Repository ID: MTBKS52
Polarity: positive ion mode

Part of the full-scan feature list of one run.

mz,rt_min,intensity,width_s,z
549.524,16.65,1.4e1,3,-
530.486,16.66,7.1e0,5,-
580.582,16.67,3.2e1,15,-
604.587,16.67,2.9e1,3,-
596.601,16.67,2.8e1,6,-
593.586,16.68,2.1e1,5,-
597.610,16.68,1.9e1,6,-
673.646,16.68,8.1e0,4,-
586.543,16.68,1.8e1,5,-
142.103,16.68,9.1e0,7,-
580.574,16.69,3.1e1,12,-
576.552,16.69,3.1e1,26,-
550.534,16.69,2.8e1,5,-
647.631,16.69,1.9e1,4,-
522.497,16.69,1.7e1,4,-
615.570,16.69,1.7e1,8,-
627.561,16.69,1.3e1,4,-
509.489,16.69,1.2e1,7,-
523.498,16.69,1.1e1,3,-
637.654,16.70,1.6e1,4,-
136.027,16.70,1.3e1,4,-
105.962,16.70,1.0e1,7,-
587.533,16.71,1.6e1,7,-
112.090,16.71,1.5e1,9,-
589.552,16.71,1.1e1,3,-
575.410,16.71,1.1e1,7,-
611.650,16.71,7.2e0,7,-
591.562,16.72,2.0e1,3,-
560.528,16.72,1.8e1,8,-
537.514,16.72,1.7e1,5,-
273.168,16.73,3.2e1,5,-
622.627,16.73,2.8e1,5,-
182.189,16.73,2.5e1,4,-
703.650,16.73,9.6e0,3,-
568.576,16.73,3.5e1,5,-
590.552,16.73,2.8e1,5,-
631.596,16.73,2.3e1,3,-
436.364,16.73,2.1e1,4,-
359.232,16.73,1.7e1,6,-
629.572,16.73,1.5e1,3,-
706.631,16.73,6.1e0,5,-
566.578,16.74,3.4e1,4,-
173.084,16.74,9.1e0,8,-
546.507,16.75,1.7e1,7,-
304.980,16.75,9.1e0,4,-
550.529,16.76,2.9e1,5,-
184.983,16.76,1.7e1,6,-
658.637,16.76,1.5e1,3,-
643.603,16.76,1.4e1,6,-
508.487,16.76,1.3e1,7,-
596.618,16.77,3.2e1,4,-
618.608,16.77,2.9e1,5,-
608.633,16.78,2.7e1,3,-
540.565,16.78,1.7e1,3,-
661.641,16.78,1.4e1,6,-
157.089,16.78,1.3e1,13,-
520.483,16.78,1.2e1,2,-
497.501,16.78,9.1e0,4,-
112.119,16.78,4.8e0,6,-
603.566,16.79,2.0e1,4,-
565.554,16.79,2.0e1,3,-
599.532,16.79,1.8e1,5,-
551.196,16.79,1.9e1,5,-
112.019,16.79,1.5e1,6,-
501.412,16.79,5.2e0,5,-
535.514,16.80,1.4e1,5,-
542.130,16.81,3.2e1,3,-
548.514,16.81,2.3e1,11,-
541.536,16.81,1.2e1,4,-
523.502,16.81,9.1e0,6,-
257.158,16.81,9.1e0,4,-
594.604,16.82,3.1e1,7,-
182.197,16.82,2.8e1,8,-
443.344,16.82,1.8e1,3,-
551.185,16.82,1.6e1,3,-
684.619,16.82,1.5e1,4,-
525.531,16.82,1.2e1,4,-
147.933,16.82,1.1e1,2,-
480.448,16.82,9.1e0,4,-
111.524,16.82,6.1e0,5,-
618.583,16.83,3.1e1,3,-
650.662,16.83,2.4e1,12,-
609.614,16.83,2.2e1,5,-
563.520,16.83,2.0e1,5,-
575.529,16.83,1.9e1,6,-
561.519,16.83,1.8e1,9,-
105.955,16.84,1.1e1,7,-
505.474,16.84,1.0e1,5,-
634.622,16.84,3.1e1,8,-
566.569,16.84,3.0e1,4,-
540.543,16.84,2.2e1,8,-
649.629,16.84,1.9e1,3,-
571.496,16.84,1.3e1,5,-
556.577,16.84,1.1e1,5,-
414.282,16.85,3.2e1,6,-
610.616,16.85,3.0e1,6,-
607.598,16.85,2.5e1,3,-
619.602,16.85,2.2e1,5,-
688.669,16.85,1.6e1,4,-
129.991,16.85,1.3e1,10,-
592.563,16.86,3.3e1,4,-
542.556,16.86,1.2e1,6,-
506.444,16.86,1.0e1,6,-
149.932,16.86,6.1e0,5,-
624.630,16.87,3.3e1,7,-
581.577,16.87,2.8e1,8,-
579.566,16.87,2.2e1,5,-
711.714,16.87,6.1e0,3,-
273.174,16.88,3.3e1,9,-
589.552,16.88,1.7e1,7,-
620.606,16.89,3.3e1,9,1
605.577,16.89,3.0e1,8,-
656.620,16.89,1.9e1,4,-
551.535,16.89,1.9e1,8,-
524.526,16.89,1.8e1,3,-
567.557,16.89,1.7e1,3,-
575.418,16.89,1.4e1,4,-
646.620,16.90,2.7e1,4,1
648.652,16.90,2.7e1,4,-
672.641,16.90,2.2e1,3,-
512.519,16.90,1.6e1,8,-
540.566,16.90,1.5e1,3,-
537.528,16.90,1.4e1,8,-
578.558,16.90,3.3e1,6,-
593.586,16.90,2.3e1,5,-
608.605,16.91,3.4e1,2,-
643.589,16.91,1.5e1,5,-
596.618,16.92,3.1e1,7,-
648.637,16.92,2.9e1,4,-
504.460,16.92,5.1e0,3,-
182.190,16.93,3.0e1,6,-
568.578,16.93,2.6e1,4,-
638.689,16.93,1.2e1,5,-
661.625,16.93,1.2e1,3,-
102.094,16.93,1.1e1,9,-
519.465,16.93,9.3e0,5,-
595.602,16.94,2.8e1,15,-
670.598,16.94,1.7e1,3,-
495.457,16.94,1.3e1,9,-
554.560,16.95,3.2e1,5,-
217.104,16.95,2.2e1,10,-
534.505,16.95,2.0e1,5,-
573.525,16.95,1.5e1,6,-
646.628,16.95,2.7e1,6,-
103.958,16.95,2.1e1,14,-
359.251,16.95,1.7e1,4,-
170.099,16.96,1.0e1,6,-
376.328,16.97,2.0e1,3,-
637.648,16.97,1.1e1,4,-
171.159,16.98,8.1e0,4,-
339.017,16.99,2.4e1,3,-
510.494,16.99,1.4e1,8,-
175.154,17.00,2.8e1,4,-
339.628,17.00,2.5e1,4,-
604.582,17.01,2.5e1,5,-
639.647,17.01,1.9e1,7,-
595.471,17.01,7.1e0,4,-
391.293,17.01,3.1e1,15,-
674.671,17.03,2.7e1,4,-
538.534,17.03,2.7e1,9,-
551.532,17.03,2.1e1,5,-
157.085,17.03,1.3e1,4,-
136.020,17.03,1.1e1,4,-
592.579,17.04,3.5e1,4,-
664.676,17.04,2.3e1,5,-
553.561,17.04,1.7e1,4,-
558.496,17.04,1.7e1,6,-
359.246,17.04,1.4e1,4,-
105.954,17.04,1.3e1,7,-
112.088,17.04,1.2e1,17,-
182.196,17.05,3.5e1,12,-
603.554,17.05,2.3e1,13,-
642.590,17.05,2.2e1,5,-
690.692,17.05,2.1e1,5,-
698.650,17.05,1.3e1,10,-
693.653,17.05,1.2e1,3,-
578.572,17.06,3.7e1,6,-
554.569,17.06,3.2e1,4,-
581.588,17.06,2.4e1,8,-
577.536,17.06,2.4e1,4,-
149.022,17.06,1.5e1,5,-
602.561,17.06,3.0e1,7,-
550.537,17.06,2.9e1,12,-
666.675,17.06,2.8e1,5,-
574.532,17.06,2.5e1,5,-
611.613,17.06,1.9e1,4,-
643.594,17.06,1.9e1,7,-
487.379,17.06,1.9e1,7,-
599.530,17.06,1.9e1,6,-
215.125,17.06,1.7e1,7,-
597.470,17.06,7.0e0,4,-
638.657,17.07,3.1e1,6,-
579.570,17.07,2.9e1,5,-
102.092,17.07,2.6e1,9,-
158.967,17.07,1.5e1,3,-
215.129,17.08,2.2e1,16,-
265.967,17.08,1.6e1,5,-
497.492,17.08,1.3e1,5,-
605.580,17.09,3.5e1,8,-
708.724,17.09,2.0e1,7,-
